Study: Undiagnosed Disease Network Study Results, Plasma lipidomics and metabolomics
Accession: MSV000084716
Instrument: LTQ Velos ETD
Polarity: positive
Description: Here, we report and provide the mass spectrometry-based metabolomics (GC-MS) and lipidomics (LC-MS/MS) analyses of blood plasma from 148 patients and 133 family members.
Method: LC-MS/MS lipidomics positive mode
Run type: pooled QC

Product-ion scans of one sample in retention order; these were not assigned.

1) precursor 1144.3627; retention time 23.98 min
271.211 18
346.198 21
509.527 20
573.520 21
618.896 24
657.157 19
658.602 66
744.443 17
773.786 21
821.030 22
823.893 89
832.701 21
850.878 17
868.477 33
889.775 32
900.892 26
921.542 17
944.882 20
962.212 18
984.721 27
985.800 21
1010.703 18
1039.946 25
1046.898 22
1057.043 20
1071.969 25
1084.053 45
1084.891 38
1086.030 76
1099.746 32
1100.884 19
1104.317 17
1107.811 18
1108.867 100
1114.556 22
1126.251 57

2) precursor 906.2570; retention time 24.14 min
147.066 8
149.045 45
167.055 7
184.073 22
185.077 3
207.032 7
209.011 3
221.084 66
225.043 38
239.095 25
266.999 10
281.051 45
285.009 28
295.103 5
299.061 40
324.986 3
326.965 5
341.018 70
344.976 8
355.070 100
359.028 68
400.984 17
415.036 19
418.995 7
429.088 32
475.003 5
489.055 3

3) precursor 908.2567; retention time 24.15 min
147.066 11
149.045 74
167.055 12
207.032 11
221.084 93
222.085 21
223.080 17
225.043 55
226.043 13
239.095 33
266.999 13
281.051 50
282.051 17
283.048 17
285.009 35
286.009 12
287.006 11
299.061 50
300.062 17
301.059 15
341.018 72
342.018 35
343.016 36
355.070 100
356.070 45
357.068 55
359.028 69
360.028 32
361.026 35
400.984 15
402.982 12
415.037 18
417.034 14
429.088 25
430.089 17
431.087 24

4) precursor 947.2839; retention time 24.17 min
549.472 14
574.639 23
587.483 17
642.266 12
645.457 30
647.451 14
661.701 15
663.492 18
673.510 12
680.559 16
718.741 12
758.528 13
759.695 17
783.846 15
796.087 17
817.697 17
835.856 16
857.818 19
861.552 23
864.888 52
865.812 24
873.986 14
885.577 12
886.852 67
887.730 54
888.701 57
889.686 30
897.842 29
902.603 18
910.867 25
911.996 41
916.867 18
920.213 16
928.868 100
929.739 88
930.687 30

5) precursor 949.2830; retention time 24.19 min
309.327 4
407.309 6
453.453 6
502.547 8
521.604 4
523.375 5
563.089 5
585.408 5
643.368 4
657.189 6
659.650 7
660.580 6
687.724 4
701.387 6
711.950 12
743.963 5
831.474 5
837.884 17
838.807 4
843.699 10
851.964 7
852.955 5
855.833 6
863.850 100
864.908 34
867.041 5
874.798 10
875.727 6
888.822 15
890.012 29
890.812 7
912.714 4
914.046 13
931.147 5
931.918 16
933.088 10

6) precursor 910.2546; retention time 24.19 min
147.065 16
149.045 75
151.041 23
221.084 87
222.085 32
223.080 36
225.042 55
226.042 20
227.039 27
239.094 33
241.092 17
281.050 44
282.050 26
283.047 37
285.008 32
286.009 14
287.006 22
299.061 45
300.062 22
301.058 33
341.017 61
342.017 35
343.015 71
344.016 21
355.069 71
356.070 52
357.067 100
358.067 35
359.030 50
360.028 46
361.025 63
362.025 24
402.983 17
417.035 18
430.087 14
431.087 38

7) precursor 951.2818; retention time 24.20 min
317.988 21
381.310 26
416.304 19
502.508 30
507.236 20
508.433 19
548.528 44
565.590 32
603.645 25
619.442 19
626.538 19
773.870 17
789.915 18
794.688 19
807.771 16
809.969 22
838.089 39
839.034 38
839.917 61
847.856 29
856.866 18
865.925 26
876.815 35
877.767 20
884.462 25
891.242 37
891.982 99
892.798 70
898.082 21
904.945 20
914.830 19
916.024 56
921.192 37
932.926 55
933.960 100
942.189 17

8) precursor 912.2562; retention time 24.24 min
149.045 100
150.043 25
151.041 42
221.084 83
222.084 58
223.081 82
225.043 71
226.042 28
227.039 49
239.093 37
241.091 43
282.049 28
283.047 66
284.049 25
285.010 33
287.006 33
299.061 36
300.062 25
301.057 51
302.059 27
341.020 35
342.016 40
343.015 84
344.015 43
345.012 44
355.069 54
356.070 43
357.068 93
358.068 72
359.062 55
360.030 24
361.025 76
362.028 33
363.024 49
431.086 27
433.084 28

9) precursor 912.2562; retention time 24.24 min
269.066 6
283.135 9
287.155 4
301.144 4
341.043 7
342.015 9
343.186 23
344.106 11
345.189 12
345.994 4
355.138 19
356.074 24
357.116 52
358.194 39
359.106 39
360.239 14
361.113 6
362.140 4
363.255 4
429.155 13
430.169 36
431.149 100
432.130 83
433.137 94
434.129 34
435.153 18
505.134 5
506.202 11
507.270 6
508.211 6
837.997 9
838.822 5
853.008 5
853.748 9
893.870 15
895.061 33

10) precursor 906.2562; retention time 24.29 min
125.000 3
147.066 7
149.045 49
167.055 8
184.073 98
185.077 10
207.032 7
221.084 70
225.043 43
239.095 25
266.999 8
281.051 44
285.009 28
295.102 4
299.061 43
324.987 3
326.964 4
341.018 70
344.977 8
355.070 100
359.028 68
400.984 17
415.036 17
418.997 6
429.088 31
475.005 6
489.063 2

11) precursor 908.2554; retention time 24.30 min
147.065 8
149.045 71
167.056 11
184.073 35
221.084 79
222.084 23
223.080 14
225.042 51
226.044 12
227.039 10
239.094 27
266.999 10
279.146 31
281.051 53
282.050 16
283.049 14
285.009 31
287.005 9
299.061 53
300.060 9
301.055 14
341.018 67
342.017 30
343.016 34
355.070 100
356.070 44
357.067 49
359.028 64
360.029 26
361.026 34
400.984 9
401.983 9
415.035 16
429.086 24
430.091 12
431.085 19

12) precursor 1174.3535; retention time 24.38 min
149.044 2
163.061 4
207.029 2
207.068 4
223.063 11
225.041 2
237.079 100
238.079 19
299.059 2
311.098 5
509.821 2

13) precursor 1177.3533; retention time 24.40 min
99.057 3
123.882 3
135.828 3
148.870 3
149.045 4
163.061 4
192.086 3
223.064 11
225.045 4
237.079 100
238.080 29
239.076 18
359.986 3
426.491 3
426.509 3
493.932 3
546.721 3
593.569 3
649.700 4
672.813 4
699.287 3
769.128 3
888.471 4
984.318 3
1133.123 3

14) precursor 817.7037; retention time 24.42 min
184.088 100
185.077 27
186.090 9
799.864 31

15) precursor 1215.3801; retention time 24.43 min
563.308 56
607.387 48
643.736 37
738.546 88
776.827 35
787.576 27
835.870 36
836.988 26
837.640 100
855.921 51
891.807 33
944.054 32
951.214 54
961.671 47
972.656 36
1012.715 35
1016.063 49
1028.041 37
1055.139 31
1059.042 56
1068.298 54
1116.065 56
1122.549 26
1128.977 89
1144.724 36
1153.769 39
1156.114 33
1157.847 51
1170.245 90
1171.809 63
1177.088 30
1180.064 48
1184.221 55
1186.239 27
1198.012 70
1200.902 38

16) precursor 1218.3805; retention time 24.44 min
365.281 22
607.461 13
686.537 31
737.350 35
801.178 26
815.841 11
817.933 21
837.798 100
854.677 17
871.812 19
878.910 14
891.345 16
893.845 25
903.860 12
917.765 14
1009.775 11
1034.797 33
1048.492 15
1055.731 18
1105.741 12
1114.982 33
1125.988 13
1129.017 16
1130.312 11
1155.695 14
1158.159 11
1159.304 14
1160.395 29
1165.225 22
1167.549 35
1179.026 24
1180.419 29
1182.490 37
1190.642 14
1200.045 83
1201.218 44

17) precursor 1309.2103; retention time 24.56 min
1100.076 6
1114.166 4
1187.468 9
1188.242 28
1276.104 100
1277.067 2
1291.158 5
1292.165 28

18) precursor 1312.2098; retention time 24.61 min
1102.241 3
1103.070 10
1115.115 3
1116.385 2
1117.203 9
1189.402 4
1190.277 18
1191.145 48
1205.181 3
1252.078 5
1277.085 4
1278.459 32
1279.205 100
1293.599 3
1295.026 62
1295.776 5

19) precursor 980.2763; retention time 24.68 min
147.065 14
149.045 79
167.055 11
207.032 12
209.012 5
221.084 94
225.043 60
239.094 35
266.998 12
281.051 93
283.028 3
285.009 39
295.103 6
299.061 86
324.983 4
326.965 7
339.037 2
341.017 88
342.997 3
344.976 20
355.069 100
359.028 87
400.984 19
415.036 48
418.996 6
429.088 25
460.949 3
475.003 8
489.046 2
503.109 3
534.974 2

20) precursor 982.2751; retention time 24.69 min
147.065 14
149.045 100
167.055 16
207.032 14
221.084 87
222.085 18
223.080 14
225.043 64
226.043 11
227.038 10
239.094 31
267.000 9
281.050 84
282.051 24
283.048 27
285.009 33
299.061 76
300.062 28
301.059 20
341.017 61
342.017 29
343.015 29
344.975 17
355.069 67
356.071 26
357.067 34
359.027 63
360.027 23
361.025 30
400.985 11
415.036 31
416.037 20
417.034 22
429.091 14
430.090 9
431.086 10

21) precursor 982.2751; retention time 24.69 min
221.127 8
249.033 4
265.095 6
266.097 4
266.992 11
267.946 4
269.061 5
281.082 76
282.078 31
282.990 26
285.086 5
299.023 23
299.971 9
301.029 6
324.959 5
327.013 5
341.025 28
342.023 14
343.014 16
355.048 54
356.163 26
357.097 25
359.043 9
360.037 4
361.030 4
415.132 8
416.090 6
417.116 7
429.110 100
430.126 66
431.092 81
503.120 68
504.150 60
505.118 85
964.724 8
965.412 20

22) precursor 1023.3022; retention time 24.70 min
333.332 29
371.375 22
375.088 23
450.545 25
487.452 21
505.347 10
535.239 6
575.559 36
654.320 28
674.714 7
699.741 17
717.772 23
721.677 33
742.970 10
751.585 12
779.456 27
807.622 25
812.542 15
822.578 14
837.726 15
856.287 24
927.950 15
938.607 35
963.797 19
977.224 43
980.385 71
983.964 10
987.552 10
991.225 19
995.378 28
1001.369 9
1005.187 38
1005.963 100

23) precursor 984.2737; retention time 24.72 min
265.089 5
267.100 11
281.078 44
282.014 32
283.092 39
284.082 12
285.118 10
299.113 16
300.125 8
301.087 9
325.118 5
327.079 5
341.057 21
342.132 15
343.110 19
344.114 8
345.074 6
355.129 30
356.150 24
357.123 40
358.133 14
359.119 11
361.026 10
417.145 7
429.151 40
430.144 55
431.156 100
432.134 42
433.216 27
503.179 36
504.232 35
505.149 79
506.155 38
507.190 35
951.185 5
967.329 27

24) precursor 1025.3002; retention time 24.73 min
269.794 26
349.174 23
411.297 34
474.815 14
483.258 12
559.404 13
573.711 10
606.593 16
625.018 11
665.335 10
703.515 27
705.873 25
707.677 33
797.699 18
798.754 22
823.600 12
824.827 26
839.494 15
842.868 17
863.178 21
865.971 29
872.272 19
901.753 25
907.568 14
911.803 42
936.841 14
938.265 32
940.841 10
955.311 11
966.159 57
981.098 11
989.882 52
993.508 61
1006.994 100
1008.062 52
1008.954 16

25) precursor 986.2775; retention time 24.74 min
267.079 11
269.055 11
281.068 35
282.065 43
283.076 66
284.054 30
285.051 24
299.113 13
300.109 11
301.053 15
340.978 12
342.130 13
343.063 24
344.048 18
345.083 12
355.106 16
356.129 21
357.076 51
358.099 27
359.078 26
429.112 30
430.099 45
431.137 100
432.145 81
433.143 81
434.159 30
435.126 12
503.126 17
504.194 25
505.164 64
506.148 68
507.143 93
508.148 30
509.141 15
967.974 15
969.137 43

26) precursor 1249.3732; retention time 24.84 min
149.046 3
163.062 5
181.937 2
210.240 3
223.063 16
225.045 4
237.079 100
238.079 19
311.098 4
321.087 3
348.373 3
400.966 2
435.492 3
479.418 3
511.017 3
533.162 3
594.490 3
644.932 2
645.433 3
663.546 2
890.912 3
1012.644 3
1015.087 3
1145.933 3

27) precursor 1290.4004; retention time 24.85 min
474.277 23
477.741 10
715.249 26
787.751 14
852.016 34
853.617 63
857.993 48
860.735 21
864.522 14
870.284 54
882.914 9
908.510 39
917.606 33
928.932 19
969.049 68
971.862 57
979.000 65
981.188 28
1066.018 28
1077.697 44
1100.022 22
1128.933 12
1155.932 16
1172.181 54
1177.894 21
1189.744 23
1204.160 18
1231.794 15
1233.707 9
1242.041 33
1243.032 26
1253.032 20
1255.498 15
1259.000 14
1272.225 77
1273.861 100

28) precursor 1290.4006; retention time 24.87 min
309.321 68
379.149 24
453.294 25
528.251 19
691.856 24
698.089 15
714.572 30
715.596 43
757.631 36
799.700 21
823.877 21
852.999 87
902.982 58
906.772 32
907.784 40
914.547 64
944.017 22
1026.573 30
1064.935 15
1104.638 58
1118.321 16
1142.445 28
1169.939 21
1178.694 15
1205.205 17
1205.982 32
1216.931 29
1218.124 42
1230.250 20
1232.133 45
1255.189 46
1259.629 32
1262.546 24
1272.447 40
1273.215 100
1274.650 29

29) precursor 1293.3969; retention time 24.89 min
390.394 37
573.606 35
662.474 39
693.462 78
701.654 48
728.810 34
768.466 37
857.136 39
869.496 59
885.638 39
900.649 58
903.029 47
908.954 33
937.051 40
1016.076 42
1019.081 50
1042.049 36
1052.934 33
1072.396 46
1099.865 59
1107.156 41
1108.311 51
1161.970 79
1172.869 45
1193.828 84
1208.259 38
1214.391 74
1217.056 83
1238.167 100
1241.215 45
1248.736 37
1254.958 42
1256.071 39
1257.349 37
1274.853 96
1275.764 84

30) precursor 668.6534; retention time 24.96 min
283.323 11
311.331 12
632.715 7
650.710 100
651.365 3

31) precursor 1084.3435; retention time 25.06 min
156.900 3
184.071 4
223.063 9
225.042 5
237.079 100
238.080 28
298.206 3
391.764 4
428.362 3
498.855 4
668.958 4
745.718 3
994.059 4

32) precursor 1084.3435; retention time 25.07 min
237.076 94
238.063 32
310.967 19
429.178 12
459.297 12
607.911 19
697.557 23
698.582 44
699.702 16
716.762 13
801.429 13
830.473 14
832.860 40
833.773 18
838.988 12
844.238 13
854.515 15
904.098 12
987.672 14
998.084 21
999.610 19
1000.746 22
1011.072 13
1021.435 13
1022.936 18
1025.049 65
1025.915 92
1026.950 42
1027.833 41
1041.931 19
1048.991 25
1050.075 44
1053.096 22
1055.371 14
1066.984 73
1067.986 100

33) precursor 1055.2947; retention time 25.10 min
147.066 9
149.045 76
150.043 10
167.054 13
181.040 7
206.045 6
207.033 8
221.084 80
222.085 21
225.042 51
226.042 9
239.095 30
240.097 9
266.998 12
281.051 79
282.052 32
285.011 39
286.013 9
299.061 56
300.061 20
304.234 7
307.863 7
341.018 49
342.018 18
344.978 13
355.070 100
356.071 35
359.027 43
360.029 21
400.986 13
401.985 6
415.034 30
433.249 6
512.258 8
861.213 6
1038.635 8

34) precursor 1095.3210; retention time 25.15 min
269.169 7
373.196 26
419.377 21
457.417 7
565.633 34
573.844 7
648.640 10
691.922 23
764.887 46
785.796 20
786.962 15
813.732 35
821.736 7
822.590 31
831.533 40
835.044 14
837.647 26
838.959 42
868.950 31
920.381 27
936.177 24
987.870 30
1000.854 16
1008.218 22
1013.076 9
1029.017 29
1035.150 29
1036.145 56
1045.141 34
1052.304 45
1076.305 100
1077.273 49
1078.051 34
1093.724 42

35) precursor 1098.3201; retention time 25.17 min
322.166 23
398.378 27
459.552 25
477.219 24
508.236 34
565.443 92
591.798 46
616.747 100
686.930 33
688.801 18
694.442 32
767.682 57
773.766 81
786.809 41
800.787 48
809.861 87
851.954 50
962.854 29
967.997 18
984.156 23
1014.201 18
1018.717 59
1024.973 13
1038.282 66
1051.613 16
1062.799 50
1067.923 33
1076.035 34
1078.065 72
1079.156 62
1079.887 42
1080.819 53

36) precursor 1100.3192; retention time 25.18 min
281.135 16
299.055 11
355.030 15
505.421 15
506.777 10
711.657 12
731.349 20
739.786 11
741.679 17
744.889 13
825.835 12
835.854 14
899.868 17
909.984 15
912.152 13
913.973 15
924.793 13
955.205 30
983.036 15
1014.806 21
1015.749 11
1020.523 20
1040.275 100
1041.331 58
1042.104 28
1056.884 11
1058.107 22
1064.494 40
1065.554 12
1067.909 16
1074.977 13
1075.911 25
1078.224 11
1082.094 65
1083.114 45
1083.810 12

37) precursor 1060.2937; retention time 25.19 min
266.956 13
268.951 12
281.051 27
281.998 18
283.035 33
284.050 19
285.037 20
299.065 9
301.054 11
340.998 8
342.038 10
343.014 16
344.067 8
355.099 52
356.060 61
357.071 100
358.060 58
359.054 47
360.057 15
360.989 8
429.091 15
430.071 18
431.069 47
432.094 36
433.056 27
434.108 10
504.153 16
505.109 35
506.099 34
507.090 36
508.134 18
509.079 9
578.955 7
581.089 10
1042.342 9
1043.253 35

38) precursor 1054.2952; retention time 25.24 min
147.065 15
149.045 87
150.044 6
167.055 9
207.032 10
209.011 7
221.084 100
222.084 21
225.043 69
226.042 12
239.094 37
240.093 8
267.000 11
281.050 90
282.051 29
285.009 48
286.010 11
299.061 79
300.062 24
341.018 57
342.017 26
344.975 22
345.972 8
354.737 6
355.070 98
356.070 58
359.027 57
360.028 27
400.982 12
401.982 7
415.036 34
416.038 19
418.996 8
429.086 18
430.082 7
906.586 6

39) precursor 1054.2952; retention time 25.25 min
94.038 4
147.065 11
149.045 71
167.055 7
172.035 4
205.052 4
207.032 10
208.757 4
221.084 78
225.042 54
239.094 32
254.779 4
266.999 13
281.050 73
285.009 34
295.106 4
299.061 72
324.987 4
326.967 8
341.017 58
344.976 23
355.069 100
359.028 60
384.307 4
400.013 4
400.985 18
410.333 4
415.036 36
418.983 4
429.087 9
475.003 6
580.628 4
642.442 3
656.220 7
684.683 5
838.929 4

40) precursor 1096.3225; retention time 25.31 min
502.314 12
738.558 18
749.569 15
783.756 13
810.671 11
869.864 27
896.435 18
910.004 20
921.383 11
936.180 12
939.858 11
947.193 20
965.319 44
966.427 12
993.922 12
995.470 13
996.133 13
996.961 16
1008.769 22
1011.971 14
1021.883 11
1033.940 24
1036.016 55
1036.932 38
1038.259 29
1050.058 13
1051.586 15
1052.390 11
1054.755 20
1060.027 25
1060.985 23
1075.925 23
1077.539 75
1078.302 100
1079.186 39
1080.095 11
